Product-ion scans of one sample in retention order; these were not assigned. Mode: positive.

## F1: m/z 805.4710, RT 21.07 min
<mzs>335.065 493.205 565.154 577.537 677.196 688.413 733.894 745.543 746.532 749.068 760.903 761.506 768.415 769.274 775.088 786.383 787.295 791.081</mzs>
<intensities>19 21 42 18 32 60 48 17 20 33 68 22 34 73 19 49 100 16</intensities>

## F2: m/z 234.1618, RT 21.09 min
<mzs>82.975 94.900 96.897 106.890 108.985 111.074 113.934 120.953 123.030 124.959 128.015 135.088 139.048 142.178 163.114 181.094 198.127 216.009</mzs>
<intensities>5 4 5 11 5 4 6 9 4 5 5 5 2 4 100 73 91 11</intensities>

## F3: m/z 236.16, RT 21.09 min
<mzs>80.894 97.012 100.013 106.919 110.990 121.064 135.045 141.995 163.092 179.918 181.102 190.051 191.141 198.154 200.105 208.001 217.931 218.992</mzs>
<intensities>5 5 6 9 5 7 6 6 83 8 62 7 5 100 5 6 40 6</intensities>

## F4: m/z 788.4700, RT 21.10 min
<mzs>299.029 323.044 404.275 499.128 513.703 532.242 550.228 561.603 566.278 642.625 648.121 660.461 704.306 725.096 734.120 742.169 752.794 770.716</mzs>
<intensities>22 19 18 44 35 55 34 47 51 22 26 56 50 39 42 45 88 100</intensities>

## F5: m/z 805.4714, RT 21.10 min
<mzs>366.198 418.202 428.860 502.035 659.291 663.168 676.569 691.500 724.511 732.701 734.583 762.649 764.035 788.220 789.417</mzs>
<intensities>36 17 15 19 20 29 55 5 26 35 8 22 28 100 4</intensities>

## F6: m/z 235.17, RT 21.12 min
<mzs>96.965 97.935 107.903 113.962 122.108 124.136 125.093 138.112 142.053 164.080 175.224 179.092 182.081 189.118 192.903 199.121 206.992 217.002</mzs>
<intensities>4 5 6 3 5 3 3 4 4 90 6 18 65 4 4 100 6 37</intensities>

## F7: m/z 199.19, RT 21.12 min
<mzs>68.902 80.877 83.013 83.913 94.910 97.044 97.974 121.972 125.145 142.981 157.057 157.957 164.117 167.192 171.047 181.058 182.033 184.922</mzs>
<intensities>10 9 9 9 8 9 11 10 10 24 49 8 10 10 24 100 15 9</intensities>

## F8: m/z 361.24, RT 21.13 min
<mzs>145.185 181.030 223.137 283.231 287.188 297.092 300.734 301.324 303.173 315.070 316.210 317.107 319.009 325.152 333.269 342.299 343.097 344.051</mzs>
<intensities>5 4 4 32 5 5 9 9 6 14 6 5 5 10 6 5 100 17</intensities>

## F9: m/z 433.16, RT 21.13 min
<mzs>260.110 269.294 287.233 305.181 353.320 371.063 371.959 373.142 386.374 387.190 388.155 389.036 397.009 405.231 414.152 415.131 416.239 423.880</mzs>
<intensities>7 19 27 8 7 7 6 10 7 23 8 20 59 6 60 100 16 14</intensities>

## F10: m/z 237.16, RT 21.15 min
<mzs>98.073 107.991 112.009 122.028 128.983 136.154 163.062 164.129 178.095 181.075 182.057 191.015 193.189 195.071 196.126 199.089 209.128 219.034</mzs>
<intensities>5 5 4 10 6 7 4 97 5 5 78 8 4 9 4 100 6 41</intensities>

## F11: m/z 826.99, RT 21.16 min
<mzs>391.336 400.294 527.099 629.298 652.786 666.164 705.510 716.633 723.514 747.037 758.966 765.322 768.619 778.373 783.433 791.494 808.481 809.362</mzs>
<intensities>8 5 7 4 4 7 11 5 100 5 10 9 4 3 10 20 11 92</intensities>

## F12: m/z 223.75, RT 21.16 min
<mzs>134.961 139.024 149.129 163.120 164.002 164.990 167.174 177.044 178.112 180.118 181.207 182.985 192.963 195.099 195.994 205.020 206.102 206.958</mzs>
<intensities>11 8 13 22 39 47 8 66 30 7 15 46 9 23 13 100 76 10</intensities>

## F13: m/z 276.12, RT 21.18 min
<mzs>159.076 161.067 186.023 187.937 190.198 203.158 204.081 205.991 216.194 219.113 220.058 230.081 232.175 234.255 255.244 257.244 257.996 259.093</mzs>
<intensities>7 8 4 8 6 10 5 6 6 5 17 10 12 32 5 8 100 10</intensities>

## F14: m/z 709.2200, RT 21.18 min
<mzs>301.070 389.435 453.309 510.096 517.478 572.183 576.992 581.980 617.282 629.129 662.897 663.732 665.373 672.760 674.088 686.484 690.934 691.473</mzs>
<intensities>51 22 26 19 32 27 18 17 15 49 20 21 62 21 12 67 49 100</intensities>

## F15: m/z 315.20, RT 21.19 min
<mzs>122.932 159.076 197.210 237.187 241.075 243.265 250.904 255.206 259.103 269.188 270.171 271.199 276.952 279.209 283.167 286.965 297.122 298.179</mzs>
<intensities>4 4 4 4 15 4 4 12 5 20 4 9 4 9 4 11 100 5</intensities>

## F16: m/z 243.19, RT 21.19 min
<mzs>143.143 167.854 173.095 183.095 184.177 186.996 196.999 199.079 200.200 201.102 210.992 213.047 215.182 216.021 225.182 226.095 228.206 228.898</mzs>
<intensities>4 4 6 7 10 9 21 4 6 9 10 5 25 6 100 16 7 4</intensities>

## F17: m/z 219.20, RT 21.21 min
<mzs>88.951 106.955 145.005 148.068 159.037 161.101 163.000 172.985 175.174 176.087 176.994 188.212 189.095 191.057 192.023 201.059 202.080 203.150</mzs>
<intensities>43 18 100 4 10 3 38 13 4 5 8 4 4 8 3 41 12 35</intensities>

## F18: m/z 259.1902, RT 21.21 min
<mzs>140.066 188.092 200.244 201.080 204.208 214.206 215.172 216.125 218.268 224.204 232.210 233.110 240.295 241.052 242.071 243.105 245.286</mzs>
<intensities>3 3 8 6 4 3 8 4 6 2 10 3 2 4 100 10 2</intensities>

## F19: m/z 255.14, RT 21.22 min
<mzs>91.004 104.886 149.182 159.112 171.073 195.080 199.115 209.078 211.032 212.999 219.181 227.089 237.048</mzs>
<intensities>3 19 2 2 4 3 16 11 3 9 3 100 69</intensities>

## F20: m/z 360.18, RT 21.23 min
<mzs>106.006 171.194 173.039 209.207 227.143 255.003 294.216 299.146 312.236 314.127 315.013 316.288 319.116 332.073 333.233 341.282 342.097 343.037</mzs>
<intensities>11 4 5 27 45 19 19 4 49 6 9 4 4 4 6 11 100 9</intensities>

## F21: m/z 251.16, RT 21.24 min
<mzs>135.105 148.953 163.180 167.019 172.990 187.082 191.143 193.123 205.108 206.037 206.943 209.092 215.258 219.070 223.115 233.109 234.036 235.954</mzs>
<intensities>6 5 3 9 5 8 11 4 6 4 4 5 7 7 8 100 7 10</intensities>

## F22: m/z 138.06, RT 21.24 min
<mzs>55.947 68.050 69.053 83.946 95.002 95.952 97.065 109.030 109.999 111.097 116.945 120.061 123.034</mzs>
<intensities>3 3 4 3 6 100 58 3 27 21 5 42 7</intensities>

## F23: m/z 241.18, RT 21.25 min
<mzs>135.018 149.081 163.144 167.118 181.105 181.915 184.220 185.123 192.065 195.106 196.227 199.136 205.255 209.154 213.017 223.038 224.152 225.819</mzs>
<intensities>4 3 5 5 14 13 6 5 3 11 3 13 6 3 17 100 14 9</intensities>

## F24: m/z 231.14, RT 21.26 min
<mzs>102.090 123.122 132.994 137.154 145.019 147.025 148.992 161.045 171.081 174.180 175.015 181.011 185.061 189.104 190.002 203.082 213.110 214.176</mzs>
<intensities>2 3 27 2 3 3 12 13 33 2 84 3 12 6 7 11 100 6</intensities>

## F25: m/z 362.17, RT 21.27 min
<mzs>106.015 211.111 229.149 255.974 256.910 273.056 302.199 305.178 313.200 314.201 316.176 317.166 325.337 326.146 334.251 343.163 344.098 345.156</mzs>
<intensities>9 13 25 7 19 8 12 7 13 44 14 11 10 6 10 47 100 13</intensities>

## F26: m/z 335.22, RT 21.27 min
<mzs>205.252 221.007 223.094 225.267 229.182 247.161 261.204 263.126 271.095 281.088 285.099 289.128 290.077 299.311 307.238 316.317 317.082 318.106</mzs>
<intensities>3 4 4 3 4 3 4 3 5 3 3 14 4 22 4 3 100 7</intensities>

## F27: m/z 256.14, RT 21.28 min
<mzs>104.865 106.064 151.074 161.181 164.133 181.066 198.007 198.977 200.130 210.083 211.176 220.981 227.104 228.130 237.091 238.105 239.090 241.120</mzs>
<intensities>18 6 4 3 5 3 3 7 20 9 4 3 40 100 19 71 8 4</intensities>

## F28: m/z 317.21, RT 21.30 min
<mzs>133.082 161.061 184.990 201.139 209.196 213.158 217.106 220.979 229.198 243.064 257.300 259.231 271.151 272.299 273.235 289.104 299.099 300.163</mzs>
<intensities>3 3 3 11 3 6 6 3 3 10 5 3 34 3 9 9 100 11</intensities>

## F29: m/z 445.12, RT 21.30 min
<mzs>138.051 245.212 274.221 293.259 300.220 316.276 317.172 318.094 354.105 399.205 399.914 401.137 409.146 413.109 426.178 427.026 427.874 435.457</mzs>
<intensities>5 3 3 3 11 4 3 100 3 8 5 3 10 5 11 36 4 4</intensities>

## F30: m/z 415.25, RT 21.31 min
<mzs>239.083 287.184 341.180 343.138 344.342 351.109 352.056 355.054 369.266 371.153 373.166 379.068 382.728 387.130 388.029 397.125 398.137 415.251</mzs>
<intensities>5 8 6 72 8 11 6 6 12 17 5 22 6 7 7 100 5 22</intensities>

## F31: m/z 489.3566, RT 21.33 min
<mzs>175.206 343.213 373.111 409.049 426.453 428.068 433.161 435.367 444.300 445.203 446.068 447.765 453.081 454.246 457.250 470.314 471.157 472.097</mzs>
<intensities>6 7 7 8 7 10 7 15 11 8 12 5 26 7 8 5 100 22</intensities>

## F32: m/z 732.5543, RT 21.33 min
<mzs>399.139 457.930 476.097 478.037 532.167 560.123 604.368 605.242 608.165 653.568 660.369 674.316 687.349 688.353 701.212 713.788 714.314 715.183</mzs>
<intensities>36 57 26 24 59 56 26 33 32 39 38 78 47 39 90 61 64 100</intensities>

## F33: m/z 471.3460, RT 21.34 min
<mzs>200.904 205.124 217.170 327.258 329.116 393.361 407.331 409.229 412.930 417.216 425.167 427.187 430.038 435.410 440.908 452.293 453.152 454.074</mzs>
<intensities>4 4 6 10 4 4 24 4 5 5 14 12 4 26 4 5 100 16</intensities>

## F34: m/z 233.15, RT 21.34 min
<mzs>105.020 119.003 145.043 147.032 150.865 158.989 161.082 171.034 173.104 175.083 177.111 187.091 190.985 197.087 201.040 205.065 215.028 218.119</mzs>
<intensities>5 5 6 8 4 9 5 8 19 4 12 55 17 4 6 17 100 4</intensities>

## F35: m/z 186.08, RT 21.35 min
<mzs>96.101 108.996 114.104 123.932 126.049 127.056 129.084 130.002 137.904 139.990 142.161 144.007 154.175 158.093 167.997 171.073</mzs>
<intensities>3 3 2 4 43 7 2 3 7 10 2 31 5 6 100 2</intensities>

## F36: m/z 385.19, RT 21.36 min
<mzs>193.029 205.107 257.198 258.148 259.270 277.257 285.037 325.316 326.259 331.116 339.026 341.070 349.144 357.331 367.022 368.375</mzs>
<intensities>3 3 8 3 7 16 3 8 2 5 5 6 47 3 100 3</intensities>

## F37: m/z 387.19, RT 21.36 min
<mzs>253.201 277.185 295.260 301.158 313.252 318.958 323.220 327.398 329.259 331.297 333.345 341.004 342.159 343.344 351.019 355.106 368.984 370.117</mzs>
<intensities>3 9 4 3 7 3 3 3 3 5 7 12 6 9 40 7 100 4</intensities>

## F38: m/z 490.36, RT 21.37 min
<mzs>205.158 224.182 273.850 344.106 345.992 363.372 374.900 376.308 427.171 430.906 444.077 445.132 447.280 449.190 455.095 458.077 472.142 473.328</mzs>
<intensities>19 11 11 14 12 20 13 12 33 32 22 40 40 23 44 18 100 62</intensities>

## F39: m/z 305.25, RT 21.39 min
<mzs>163.063 189.111 205.140 221.258 229.036 233.068 245.221 247.079 259.119 259.943 261.051 263.129 269.117 273.032 275.116 277.074 287.041 288.186</mzs>
<intensities>4 4 5 4 3 4 6 4 24 4 3 4 30 3 5 5 100 11</intensities>

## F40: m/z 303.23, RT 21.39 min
<mzs>158.981 201.162 203.108 227.271 229.249 243.165 247.173 257.120 258.183 259.072 260.070 261.189 267.269 271.149 275.009 285.087 286.326 286.972</mzs>
<intensities>5 8 9 7 8 25 6 18 10 6 7 8 12 6 9 100 6 4</intensities>

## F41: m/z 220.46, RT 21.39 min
<mzs>122.098 148.112 160.912 163.192 164.137 174.049 175.049 177.102 178.130 178.979 180.199 190.013 192.150 193.087 202.024 203.079 204.050 206.235</mzs>
<intensities>7 6 8 10 17 12 17 8 60 27 11 6 46 9 100 50 25 15</intensities>

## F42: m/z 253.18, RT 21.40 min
<mzs>189.184 197.017 207.056 221.021 225.032 235.082 236.048</mzs>
<intensities>2 100 2 2 4 31 3</intensities>

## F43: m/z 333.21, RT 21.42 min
<mzs>193.241 205.127 206.210 213.273 215.068 231.249 233.295 258.017 272.104 273.103 287.272 288.293 290.280 297.033 301.254 305.152 315.146 316.267</mzs>
<intensities>5 4 3 6 3 5 3 3 4 11 13 4 4 27 5 7 100 4</intensities>

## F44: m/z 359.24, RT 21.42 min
<mzs>158.917 175.071 185.032 221.080 283.160 285.172 290.078 296.794 299.367 300.288 312.350 313.200 315.222 323.101 331.111 332.197 341.189 342.045</mzs>
<intensities>4 4 8 4 6 7 4 3 5 7 5 9 5 6 8 5 100 16</intensities>

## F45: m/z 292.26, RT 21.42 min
<mzs>167.125 192.116 218.146 219.266 222.088 232.030 232.993 236.083 239.247 246.064 247.226 248.235 249.075 249.972 255.923 263.936 274.101 275.187</mzs>
<intensities>4 5 5 100 4 11 5 4 4 36 9 7 9 5 4 9 78 18</intensities>

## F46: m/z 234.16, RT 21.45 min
<mzs>80.914 107.061 111.060 113.993 121.083 123.070 128.061 139.164 163.126 174.148 181.118 188.124 190.031 192.076 198.132 205.978 215.938 217.110</mzs>
<intensities>6 8 5 9 11 5 5 6 100 9 56 13 5 14 66 4 52 18</intensities>

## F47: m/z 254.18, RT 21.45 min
<mzs>88.099 102.071 161.176 182.019 192.029 194.246 197.108 198.069 208.240 209.958 211.051 212.095 226.172 235.993 237.138 239.299</mzs>
<intensities>3 3 2 3 3 4 37 100 3 2 3 5 4 25 6 4</intensities>

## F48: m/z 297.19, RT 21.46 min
<mzs>211.071 215.194 225.255 237.014 238.270 239.168 241.075 243.071 251.098 251.779 253.196 255.162 261.046 265.127 269.142 279.048 280.187 281.030</mzs>
<intensities>28 9 23 16 7 22 19 9 38 7 22 26 10 11 32 100 8 16</intensities>

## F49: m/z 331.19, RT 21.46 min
<mzs>215.098 220.991 225.214 231.274 252.863 267.108 271.182 272.250 273.302 285.189 286.125 287.207 289.032 295.232 299.165 303.170 313.136 314.042</mzs>
<intensities>6 3 3 3 3 3 6 3 3 11 7 6 4 27 5 5 100 8</intensities>

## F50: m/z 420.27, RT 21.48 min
<mzs>193.054 230.258 238.158 239.036 297.102 314.990 332.063 338.334 357.145 358.402 359.951 374.396 376.363 383.979 393.145 397.820 402.198 403.170</mzs>
<intensities>9 12 17 12 53 35 9 10 21 8 13 18 10 25 7 12 100 26</intensities>

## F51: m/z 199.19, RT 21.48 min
<mzs>71.900 81.071 82.058 82.968 97.061 98.059 111.096 113.963 126.157 140.075 143.067 153.000 157.071 163.139 164.140 171.145 181.070 182.112</mzs>
<intensities>7 7 7 9 13 5 6 11 5 5 7 36 18 10 6 22 100 8</intensities>

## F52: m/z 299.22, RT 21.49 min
<mzs>161.046 173.076 197.213 209.067 215.271 225.136 229.210 239.168 241.213 243.189 253.255 254.207 255.099 257.297 263.192 271.070 281.062 282.158</mzs>
<intensities>5 5 5 6 6 8 6 10 6 9 12 6 9 11 13 10 100 6</intensities>

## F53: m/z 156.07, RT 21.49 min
<mzs>59.913 69.011 73.068 73.977 95.953 97.033 98.070 109.960 114.036 125.964 128.070 137.935 139.017</mzs>
<intensities>6 2 8 2 14 2 2 39 74 5 14 100 6</intensities>

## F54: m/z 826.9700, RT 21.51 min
<mzs>408.279 454.414 469.236 472.155 481.023 560.242 565.158 592.621 637.929 657.086 707.262 720.205 772.110 782.696 783.716 791.306 808.485 810.863</mzs>
<intensities>32 38 28 38 21 25 60 20 47 69 67 33 36 31 68 82 100 21</intensities>

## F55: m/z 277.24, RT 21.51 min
<mzs>89.021 132.988 151.037 160.999 170.968 189.239 217.218 218.150 219.134 221.101 231.056 233.278 234.132 235.125 240.993 249.038 259.026 260.179</mzs>
<intensities>5 13 48 6 12 6 8 10 5 8 14 8 9 33 9 17 100 15</intensities>

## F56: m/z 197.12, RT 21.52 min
<mzs>85.007 104.903 113.064 123.008 137.165 138.100 140.944 151.159 151.932 153.012 155.053 156.114 161.198 164.873 169.189 179.017 179.953 181.955</mzs>
<intensities>3 4 3 4 3 3 100 11 5 2 14 4 6 4 8 65 5 5</intensities>

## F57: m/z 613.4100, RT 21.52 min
<mzs>346.114 425.478 471.470 485.239 486.122 503.516 535.043 551.799 555.083 567.032 569.163 569.689 570.290 576.945 578.315 582.769 595.186 596.080</mzs>
<intensities>7 17 10 17 16 6 9 13 7 18 21 13 9 28 16 5 100 30</intensities>

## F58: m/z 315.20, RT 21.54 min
<mzs>172.972 185.061 187.063 209.267 213.244 215.242 219.014 227.092 240.996 251.033 255.013 259.176 269.057 270.049 279.161 286.954 297.091 298.011</mzs>
<intensities>3 3 3 4 9 4 3 5 11 5 7 6 11 6 10 4 100 4</intensities>

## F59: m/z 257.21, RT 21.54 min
<mzs>147.165 169.061 179.074 197.014 198.163 201.067 211.006 213.200 215.195 216.212 221.033 225.082 229.972 239.109 240.050</mzs>
<intensities>3 3 3 3 4 7 9 5 11 7 7 3 2 100 8</intensities>

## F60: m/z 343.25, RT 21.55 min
<mzs>122.877 159.193 198.886 210.807 250.958 279.100 284.205 285.306 297.187 299.133 307.072 311.154 312.049 315.141 316.336 324.664 325.168 325.968</mzs>
<intensities>5 3 5 3 3 4 4 4 11 10 18 10 6 5 3 6 100 7</intensities>

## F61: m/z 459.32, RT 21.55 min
<mzs>305.180 311.282 314.182 346.307 347.401 395.187 399.084 413.092 414.203 415.355 421.325 422.983 424.350 427.315 438.310 441.152 441.704 442.235</mzs>
<intensities>10 10 6 5 6 10 8 18 6 6 5 16 7 5 5 100 7 14</intensities>

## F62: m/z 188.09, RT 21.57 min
<mzs>84.054 87.954 110.015 110.928 117.006 125.970 128.052 132.023 137.845 142.100 145.937 148.061 152.092 156.100 159.160 160.021 170.086 173.102</mzs>
<intensities>4 4 13 7 7 63 17 5 5 22 20 5 4 31 7 7 100 7</intensities>

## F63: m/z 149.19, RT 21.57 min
<mzs>80.025 80.964 93.095 99.040 107.131 121.063 131.043</mzs>
<intensities>9 5 42 11 37 100 10</intensities>

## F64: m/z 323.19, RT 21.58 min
<mzs>193.125 207.244 259.192 261.230 263.014 264.299 265.146 268.008 276.965 279.158 279.946 281.183 287.186 291.187 295.073 305.139 306.072 323.190</mzs>
<intensities>11 4 7 6 9 4 7 7 12 16 5 7 19 8 12 100 5 24</intensities>

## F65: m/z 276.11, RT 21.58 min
<mzs>145.166 175.996 177.974 185.982 194.182 202.045 216.118 216.996 218.210 233.256 240.195 244.182 245.236 248.084 257.010 258.028 259.085 266.974</mzs>
<intensities>5 6 10 4 10 10 4 6 5 6 11 9 5 7 7 100 5 8</intensities>

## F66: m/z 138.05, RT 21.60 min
<mzs>68.948 94.018 94.954 95.921 96.981 110.020 111.115 120.094 123.033</mzs>
<intensities>12 12 9 100 47 5 7 8 7</intensities>

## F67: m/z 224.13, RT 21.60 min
<mzs>92.887 144.834 162.953 164.038 165.009 177.165 178.025 179.233 180.042 181.057 182.045 183.013 196.173 205.033 206.103 206.944 209.195 209.968</mzs>
<intensities>6 4 4 7 38 4 25 4 13 8 21 54 22 11 100 25 5 4</intensities>

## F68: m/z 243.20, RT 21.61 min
<mzs>119.006 168.083 169.146 172.072 181.072 183.082 187.115 197.048 199.045 201.109 207.036 210.954 215.037 216.047 221.089 225.053 226.102 228.222</mzs>
<intensities>3 4 4 4 5 7 5 19 6 17 9 3 13 3 5 100 14 4</intensities>

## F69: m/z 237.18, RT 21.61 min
<mzs>165.020 166.945 177.076 177.983 178.791 181.117 190.971 193.132 194.119 195.172 196.046 199.254 200.958 208.214 209.155 219.075 220.143 222.204</mzs>
<intensities>4 4 25 9 3 11 17 9 4 13 6 6 9 9 9 100 15 9</intensities>

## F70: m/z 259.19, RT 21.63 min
<mzs>111.000 128.920 146.949 161.123 185.080 198.988 200.026 201.034 213.041 213.951 215.250 217.196 230.177 231.075 241.017 241.986 243.109 244.146</mzs>
<intensities>4 27 77 4 6 7 8 6 13 5 4 9 4 12 100 9 6 5</intensities>

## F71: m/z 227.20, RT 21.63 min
<mzs>66.935 80.898 82.913 93.042 94.969 97.057 107.093 108.962 120.978 134.989 149.176 183.130 185.051 191.212 195.081 197.983 199.133 209.047</mzs>
<intensities>10 11 8 9 52 9 15 64 34 42 19 9 9 62 8 8 25 100</intensities>

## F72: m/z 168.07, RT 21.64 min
<mzs>96.022 97.003 98.045 108.989 112.054 122.022 124.114 125.993 126.954 136.011 138.128 139.982 150.051 151.081</mzs>
<intensities>3 2 12 8 9 2 20 100 10 5 25 16 41 2</intensities>

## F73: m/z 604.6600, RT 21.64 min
<mzs>281.345 405.224 443.158 448.220 459.362 470.970 475.437 503.508 540.071 541.121 542.128 544.258 547.476 558.872 567.312 568.579 585.962 586.811</mzs>
<intensities>16 17 15 17 36 14 15 21 18 39 33 17 31 33 16 27 66 100</intensities>

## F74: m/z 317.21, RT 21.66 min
<mzs>125.094 149.180 189.067 211.143 216.162 229.056 243.030 245.032 249.195 253.174 257.104 271.077 272.833 275.061 281.151 289.320 299.118 300.207</mzs>
<intensities>4 10 9 3 4 6 4 3 3 5 12 18 4 10 16 9 100 11</intensities>

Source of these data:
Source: Ircinia campana
Instrument: 7T LTQ FT Ultra, Thermo Fisher Scientific
Study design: Dissolved organic matter in reef seawater was profiled to test how sponge metabolism changes its composition. Seawater entering (inhalant) and exiting (exhalent) two Caribbean sponge species was compared with off reef seawater.
Run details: setting: near-shore hard bottom reef; material: seawater dissolved organic matter extract; treatment: inhalant reef water; method: reverse phase LC, positive ESI, FT-ICR
Title: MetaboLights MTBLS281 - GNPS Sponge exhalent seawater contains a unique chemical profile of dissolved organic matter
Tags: Coral reef sea water
